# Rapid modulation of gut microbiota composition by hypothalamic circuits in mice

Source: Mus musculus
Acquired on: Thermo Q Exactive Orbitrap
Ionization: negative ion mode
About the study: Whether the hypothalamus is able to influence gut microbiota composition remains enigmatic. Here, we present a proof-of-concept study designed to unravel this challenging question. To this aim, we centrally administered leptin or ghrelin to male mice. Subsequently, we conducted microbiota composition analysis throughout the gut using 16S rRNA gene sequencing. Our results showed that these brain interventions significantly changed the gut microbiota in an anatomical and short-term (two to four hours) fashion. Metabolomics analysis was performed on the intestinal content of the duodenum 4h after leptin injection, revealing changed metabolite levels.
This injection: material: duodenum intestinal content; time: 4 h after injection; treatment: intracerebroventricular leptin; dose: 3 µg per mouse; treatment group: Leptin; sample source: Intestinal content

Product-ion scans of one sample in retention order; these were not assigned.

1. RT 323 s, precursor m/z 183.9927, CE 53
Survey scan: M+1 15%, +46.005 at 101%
above 50% of base peak: m/z 68.9958
15-50%: m/z 69.9992, 113.9903
below 15%: m/z 50.9722, 91.9914, 98.0562, 112.9870, 139.8539, 148.1168

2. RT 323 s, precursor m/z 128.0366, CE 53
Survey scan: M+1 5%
above 50% of base peak: m/z 128.0369
15-50%: m/z 50.7047, 54.3908, 57.0590, 59.3484, 59.5240, 66.0771, 72.8058, 93.7810

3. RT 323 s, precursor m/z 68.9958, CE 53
above 50% of base peak: m/z 52.5966, 53.3437

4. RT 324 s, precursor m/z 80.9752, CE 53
above 50% of base peak: m/z 62.7491, 71.0494

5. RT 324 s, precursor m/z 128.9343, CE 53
above 50% of base peak: m/z 84.9438, 85.0300
15-50%: m/z 57.0144, 62.7265, 67.5737, 74.4150, 86.5136, 100.2703

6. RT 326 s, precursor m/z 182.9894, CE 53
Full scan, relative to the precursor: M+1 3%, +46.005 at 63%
above 50% of base peak: m/z 68.9959
15-50%: m/z 112.9871

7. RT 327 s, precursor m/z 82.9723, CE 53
above 50% of base peak: m/z 51.7561, 53.4880

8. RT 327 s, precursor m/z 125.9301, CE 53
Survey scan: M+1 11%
above 50% of base peak: m/z 82.6994, 91.9902, 96.2699, 125.9308
15-50%: m/z 86.0318

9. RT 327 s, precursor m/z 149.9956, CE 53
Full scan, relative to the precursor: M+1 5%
above 50% of base peak: m/z 108.0216
15-50%: m/z 67.0378, 74.0294, 135.1695

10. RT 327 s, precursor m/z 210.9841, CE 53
above 50% of base peak: m/z 86.3053, 91.9879, 91.9931
15-50%: m/z 50.2952, 53.3465, 61.6380, 80.4739, 107.4748

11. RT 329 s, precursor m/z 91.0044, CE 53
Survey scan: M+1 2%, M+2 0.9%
above 50% of base peak: m/z 54.3519, 54.3570, 59.1654, 71.0198

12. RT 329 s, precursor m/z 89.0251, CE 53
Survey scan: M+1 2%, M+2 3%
above 50% of base peak: m/z 89.0251
below 15%: m/z 51.0087, 52.0615, 57.9978, 60.9412

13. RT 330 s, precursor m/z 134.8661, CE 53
above 50% of base peak: m/z 134.8669
15-50%: m/z 65.0146, 92.0263

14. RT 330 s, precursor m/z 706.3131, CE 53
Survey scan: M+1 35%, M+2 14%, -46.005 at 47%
above 50% of base peak: m/z 79.9578, 514.2847
below 15%: m/z 80.9661, 89.9711, 91.9907, 106.9822, 108.9822, 140.9492, 331.8053, 366.3649, 554.7253

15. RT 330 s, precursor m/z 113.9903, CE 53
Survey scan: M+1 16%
above 50% of base peak: m/z 52.0653, 64.8971, 69.9992, 83.0429

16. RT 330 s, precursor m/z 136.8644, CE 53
above 50% of base peak: m/z 91.9918, 129.8531, 136.8644
15-50%: m/z 60.0252, 74.0995

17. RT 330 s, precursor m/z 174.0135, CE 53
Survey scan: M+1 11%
above 50% of base peak: m/z 60.0587, 91.9905, 146.1485, 148.9599

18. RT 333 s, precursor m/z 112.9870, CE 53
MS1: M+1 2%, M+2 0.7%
above 50% of base peak: m/z 68.9959

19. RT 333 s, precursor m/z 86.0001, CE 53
above 50% of base peak: m/z 86.0002
below 15%: m/z 53.4258, 56.7641, 75.2141, 75.6744, 82.5616

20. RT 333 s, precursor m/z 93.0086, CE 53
above 50% of base peak: m/z 65.0147, 93.0107
15-50%: m/z 53.9760, 57.0481

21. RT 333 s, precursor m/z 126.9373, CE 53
above 50% of base peak: m/z 82.9468, 91.9915
15-50%: m/z 52.0857, 54.8943, 69.2024

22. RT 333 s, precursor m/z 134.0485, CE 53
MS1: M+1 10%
above 50% of base peak: m/z 134.0488
15-50%: m/z 76.6126, 94.4440

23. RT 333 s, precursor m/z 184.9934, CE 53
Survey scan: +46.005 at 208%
above 50% of base peak: m/z 68.9959, 91.9934
15-50%: m/z 51.1901, 73.3293, 85.5077, 114.5798, 138.5563, 160.5952, 182.3426

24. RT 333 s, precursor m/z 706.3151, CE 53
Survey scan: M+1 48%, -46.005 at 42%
above 50% of base peak: m/z 79.9578, 514.2824
15-50%: m/z 80.9655, 91.9919
below 15%: m/z 101.9174, 106.9375, 106.9820, 120.1018, 174.1483, 229.8516, 343.7872, 474.7719, 476.0892, 680.6139

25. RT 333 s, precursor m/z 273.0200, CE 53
above 50% of base peak: m/z 68.9959, 91.9688, 232.2579, 248.8793

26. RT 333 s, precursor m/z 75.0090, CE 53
above 50% of base peak: m/z 75.0090
15-50%: m/z 55.2483, 56.6361, 56.7934, 62.1341, 63.6271

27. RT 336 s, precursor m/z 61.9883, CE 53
above 50% of base peak: m/z 61.9884

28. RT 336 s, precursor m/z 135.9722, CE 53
above 50% of base peak: m/z 135.9727
15-50%: m/z 73.7416, 80.5685, 91.9905
below 15%: m/z 57.1839

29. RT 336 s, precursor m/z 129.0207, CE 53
above 50% of base peak: m/z 70.5390, 84.9439, 85.0301
15-50%: m/z 59.9229

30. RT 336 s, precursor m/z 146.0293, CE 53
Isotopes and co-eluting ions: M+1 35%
above 50% of base peak: m/z 91.9911
15-50%: m/z 63.0374, 127.9281
below 15%: m/z 60.9354

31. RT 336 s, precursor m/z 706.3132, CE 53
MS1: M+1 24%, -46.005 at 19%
above 50% of base peak: m/z 79.9578, 514.2839
15-50%: m/z 80.9657
below 15%: m/z 106.9818, 233.9427, 391.3760, 420.2499, 640.1669

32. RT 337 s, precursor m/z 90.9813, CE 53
above 50% of base peak: m/z 51.5968, 55.1201, 57.0940, 58.5696, 82.7930, 85.1247

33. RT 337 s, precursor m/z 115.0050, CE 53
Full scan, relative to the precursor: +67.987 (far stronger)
above 50% of base peak: m/z 91.9893
15-50%: m/z 51.1877, 56.9103, 59.8340, 91.9956

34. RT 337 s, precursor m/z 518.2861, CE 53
above 50% of base peak: m/z 81.9537, 518.2908
15-50%: m/z 79.9580, 91.9935
below 15%: m/z 59.9093, 83.9579, 108.9772

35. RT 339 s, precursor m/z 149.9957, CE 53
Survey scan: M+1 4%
above 50% of base peak: m/z 106.0060, 149.9961
15-50%: m/z 51.9624, 59.9288

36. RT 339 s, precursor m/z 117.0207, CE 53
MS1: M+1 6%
above 50% of base peak: m/z 73.0296
15-50%: m/z 117.0208
below 15%: m/z 91.9892, 99.0096, 104.0708

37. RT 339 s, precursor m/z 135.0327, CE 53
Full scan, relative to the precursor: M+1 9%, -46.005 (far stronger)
above 50% of base peak: m/z 92.0263
15-50%: m/z 65.0146, 66.0097, 87.1195, 89.0250, 135.0325

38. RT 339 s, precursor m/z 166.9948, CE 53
above 50% of base peak: m/z 68.9960
15-50%: m/z 62.9437, 66.9670, 95.0182

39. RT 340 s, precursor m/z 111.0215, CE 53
above 50% of base peak: m/z 86.7054, 91.9893, 91.9944, 97.1694
15-50%: m/z 51.7046, 54.6690, 74.8776

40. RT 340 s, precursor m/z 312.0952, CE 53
above 50% of base peak: m/z 52.3308, 61.2247, 63.6965, 65.8677, 72.1497, 107.8958, 124.0245, 136.5790, 250.5232, 308.9937

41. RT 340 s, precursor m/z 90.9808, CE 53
above 50% of base peak: m/z 51.3700, 55.5558, 58.1279, 81.5999, 87.0507, 89.0936

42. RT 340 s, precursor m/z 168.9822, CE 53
above 50% of base peak: m/z 96.9610
15-50%: m/z 50.1614, 51.8069, 54.8639, 82.0431, 95.5955, 113.0373

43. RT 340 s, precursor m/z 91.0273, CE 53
above 50% of base peak: m/z 51.1687, 54.3786, 60.9205

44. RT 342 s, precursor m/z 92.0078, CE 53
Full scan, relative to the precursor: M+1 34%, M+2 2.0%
above 50% of base peak: m/z 50.2545, 55.3859, 63.2567, 87.4598

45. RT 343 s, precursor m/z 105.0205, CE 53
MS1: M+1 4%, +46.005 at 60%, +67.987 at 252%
above 50% of base peak: m/z 105.0205
15-50%: m/z 59.0136, 72.9935, 75.0091, 89.0885

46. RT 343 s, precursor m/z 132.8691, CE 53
above 50% of base peak: m/z 68.9958, 132.8691
15-50%: m/z 62.8883, 71.0144, 91.9896, 96.0625, 115.0048

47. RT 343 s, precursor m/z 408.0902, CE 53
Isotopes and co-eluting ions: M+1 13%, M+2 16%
above 50% of base peak: m/z 91.9900, 181.9153, 304.1585, 342.9979

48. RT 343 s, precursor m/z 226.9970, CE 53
above 50% of base peak: m/z 51.1483, 51.1881, 121.5894, 132.8067, 178.0152, 185.3161, 217.0083

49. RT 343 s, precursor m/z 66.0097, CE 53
above 50% of base peak: m/z 66.0098
below 15%: m/z 66.2752

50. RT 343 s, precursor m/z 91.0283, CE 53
above 50% of base peak: m/z 50.9580, 53.9912, 55.0182, 55.9172, 56.9055, 56.9440, 67.0138, 68.0483, 85.8987

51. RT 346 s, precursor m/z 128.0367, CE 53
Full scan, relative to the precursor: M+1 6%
above 50% of base peak: m/z 128.0367
15-50%: m/z 53.5172, 64.4507, 71.8527, 80.5548, 93.2513
below 15%: m/z 53.7419, 75.3261

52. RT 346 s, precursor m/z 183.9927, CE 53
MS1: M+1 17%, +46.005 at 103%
above 50% of base peak: m/z 68.9958, 69.9992
15-50%: m/z 91.9915, 113.9905
below 15%: m/z 72.9515, 79.8728

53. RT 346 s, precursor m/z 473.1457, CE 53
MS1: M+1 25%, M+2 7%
above 50% of base peak: m/z 59.0142, 71.0142, 83.9011, 85.8829, 107.0519, 171.0332, 473.1468

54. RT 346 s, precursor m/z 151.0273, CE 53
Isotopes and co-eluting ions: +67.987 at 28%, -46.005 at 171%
above 50% of base peak: m/z 81.5187, 148.3126

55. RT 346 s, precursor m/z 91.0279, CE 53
above 50% of base peak: m/z 60.4100

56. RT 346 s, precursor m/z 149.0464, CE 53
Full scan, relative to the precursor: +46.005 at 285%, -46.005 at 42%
above 50% of base peak: m/z 56.6226, 59.8161, 63.5252, 65.1638, 66.8777, 71.8146, 78.3677, 80.4259, 82.3483, 95.7427, 106.6563, 142.2750

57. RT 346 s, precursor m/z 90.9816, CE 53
above 50% of base peak: m/z 64.3611, 66.1311, 66.6247, 71.0169, 83.7663, 87.2946

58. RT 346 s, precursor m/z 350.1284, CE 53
above 50% of base peak: m/z 79.9577, 91.9899
15-50%: m/z 77.9876, 196.7782, 288.1290, 312.8701, 343.7239

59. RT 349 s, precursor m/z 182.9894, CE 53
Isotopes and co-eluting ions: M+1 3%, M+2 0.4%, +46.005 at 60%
above 50% of base peak: m/z 68.9958
15-50%: m/z 112.9871

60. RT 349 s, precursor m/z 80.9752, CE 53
above 50% of base peak: m/z 50.2036, 52.6897, 76.9765

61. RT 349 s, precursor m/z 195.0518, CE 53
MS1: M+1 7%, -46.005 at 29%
above 50% of base peak: m/z 53.9729, 59.0138, 59.6300, 61.7683, 64.7863

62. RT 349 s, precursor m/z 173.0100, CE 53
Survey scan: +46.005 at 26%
above 50% of base peak: m/z 91.9900
15-50%: m/z 51.1657, 52.1857, 56.3426, 59.6667, 59.8476, 62.5285, 65.7801, 67.4121, 90.4569, 92.2946, 100.0737

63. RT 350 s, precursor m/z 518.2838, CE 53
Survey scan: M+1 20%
above 50% of base peak: m/z 81.9536, 518.2884
15-50%: m/z 79.9578
below 15%: m/z 83.9533, 83.9581, 126.0050, 134.9706, 193.1178, 439.4056

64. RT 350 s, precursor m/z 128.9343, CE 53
above 50% of base peak: m/z 53.7129, 84.9440, 91.9895
15-50%: m/z 51.3861, 61.1905, 72.6469, 78.4661, 86.2419, 97.7364

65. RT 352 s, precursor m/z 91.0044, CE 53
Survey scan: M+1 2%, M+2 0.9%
above 50% of base peak: m/z 51.8979, 60.7098, 60.8032, 84.9520, 86.7128

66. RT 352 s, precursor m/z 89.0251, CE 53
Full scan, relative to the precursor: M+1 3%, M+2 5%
above 50% of base peak: m/z 89.0252
below 15%: m/z 54.0286, 71.0139, 80.0543, 87.0097

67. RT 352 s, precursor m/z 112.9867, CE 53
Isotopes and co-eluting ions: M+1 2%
above 50% of base peak: m/z 68.9959

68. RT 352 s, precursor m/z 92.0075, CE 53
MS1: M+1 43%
above 50% of base peak: m/z 50.1337, 86.5977, 88.3068

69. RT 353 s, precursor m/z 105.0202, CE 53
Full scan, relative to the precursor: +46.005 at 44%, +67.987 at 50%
above 50% of base peak: m/z 105.0208
15-50%: m/z 59.1467, 60.7084, 66.3592, 74.8128, 75.0094, 88.1434

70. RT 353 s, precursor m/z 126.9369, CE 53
above 50% of base peak: m/z 82.9467
15-50%: m/z 64.2876, 71.0612, 98.1279

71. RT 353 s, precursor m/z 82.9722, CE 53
above 50% of base peak: m/z 51.0949, 55.4836, 58.6261, 61.6900

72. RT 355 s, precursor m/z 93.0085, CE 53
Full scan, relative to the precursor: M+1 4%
above 50% of base peak: m/z 60.7483, 71.6146, 77.3616, 91.3559

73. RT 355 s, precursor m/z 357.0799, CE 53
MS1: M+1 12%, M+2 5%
above 50% of base peak: m/z 71.0505, 80.9660, 91.9933, 357.0802
15-50%: m/z 58.0297, 79.9579, 139.9475, 146.0835, 241.9391

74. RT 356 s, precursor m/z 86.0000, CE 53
above 50% of base peak: m/z 86.0001
15-50%: m/z 54.5082, 68.2185

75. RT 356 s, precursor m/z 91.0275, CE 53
above 50% of base peak: m/z 52.5695, 57.6362, 61.0990, 86.4857

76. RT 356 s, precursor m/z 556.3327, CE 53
above 50% of base peak: m/z 79.9578, 91.9916, 556.3329
15-50%: m/z 104.8968, 139.0301, 162.1977, 405.3103

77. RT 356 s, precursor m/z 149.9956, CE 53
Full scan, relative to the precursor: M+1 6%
above 50% of base peak: m/z 51.4971, 52.7637, 60.9866, 81.5175, 87.5920, 91.9928

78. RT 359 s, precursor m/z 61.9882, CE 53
above 50% of base peak: m/z 61.9884

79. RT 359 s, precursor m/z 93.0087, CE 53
above 50% of base peak: m/z 60.0757, 65.0146

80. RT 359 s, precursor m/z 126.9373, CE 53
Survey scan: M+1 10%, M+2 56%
above 50% of base peak: m/z 82.9466, 91.9913
15-50%: m/z 51.1938, 51.4916, 57.2870, 64.8475, 67.6500, 97.1929, 113.9652

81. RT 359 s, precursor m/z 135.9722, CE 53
above 50% of base peak: m/z 91.9922, 135.9724
15-50%: m/z 58.1647, 64.4098, 84.6689, 98.0264, 126.5772

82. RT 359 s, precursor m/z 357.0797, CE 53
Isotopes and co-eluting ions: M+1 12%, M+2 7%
above 50% of base peak: m/z 80.9657, 91.9925
15-50%: m/z 62.9281, 79.9576, 85.1111, 91.9871, 147.0865, 311.2330

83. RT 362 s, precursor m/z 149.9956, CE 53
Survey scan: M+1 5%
above 50% of base peak: m/z 91.9881, 91.9941, 106.0061, 149.9957
15-50%: m/z 51.0599

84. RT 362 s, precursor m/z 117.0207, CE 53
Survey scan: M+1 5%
above 50% of base peak: m/z 73.0298
15-50%: m/z 91.9910, 117.0210
below 15%: m/z 71.9424

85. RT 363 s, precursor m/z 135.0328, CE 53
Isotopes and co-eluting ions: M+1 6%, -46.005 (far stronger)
above 50% of base peak: m/z 91.9933, 92.0263
15-50%: m/z 60.0186, 65.0146, 66.0100, 79.1055, 100.1402, 135.0332

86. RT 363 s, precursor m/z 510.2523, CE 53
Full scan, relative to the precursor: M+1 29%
above 50% of base peak: m/z 79.9578, 510.2548
15-50%: m/z 91.9920
below 15%: m/z 52.0674, 80.9659, 106.9824, 124.0089, 257.1484, 274.1037, 277.9411, 480.9452

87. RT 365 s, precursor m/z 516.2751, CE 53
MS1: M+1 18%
above 50% of base peak: m/z 81.9537, 516.2817
15-50%: m/z 79.9579
below 15%: m/z 80.9660, 81.9618, 82.9616, 91.9911, 108.9783, 126.0048, 365.3885, 433.0369, 450.7580, 451.7701, 452.9363

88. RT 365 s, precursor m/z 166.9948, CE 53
above 50% of base peak: m/z 68.9961, 91.9893
15-50%: m/z 53.6842, 63.6233, 85.3408, 135.3085

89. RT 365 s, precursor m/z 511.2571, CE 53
above 50% of base peak: m/z 79.9578, 511.2576
below 15%: m/z 80.9657, 91.9925, 106.9818, 110.0651, 124.0083, 145.1732, 155.1598, 163.9042

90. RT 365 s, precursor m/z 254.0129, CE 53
above 50% of base peak: m/z 61.9885, 79.9580, 91.9928, 130.0679
15-50%: m/z 71.0875, 91.9875, 157.9123

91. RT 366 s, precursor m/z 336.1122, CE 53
above 50% of base peak: m/z 79.9578
15-50%: m/z 235.8703, 294.2910, 333.7509
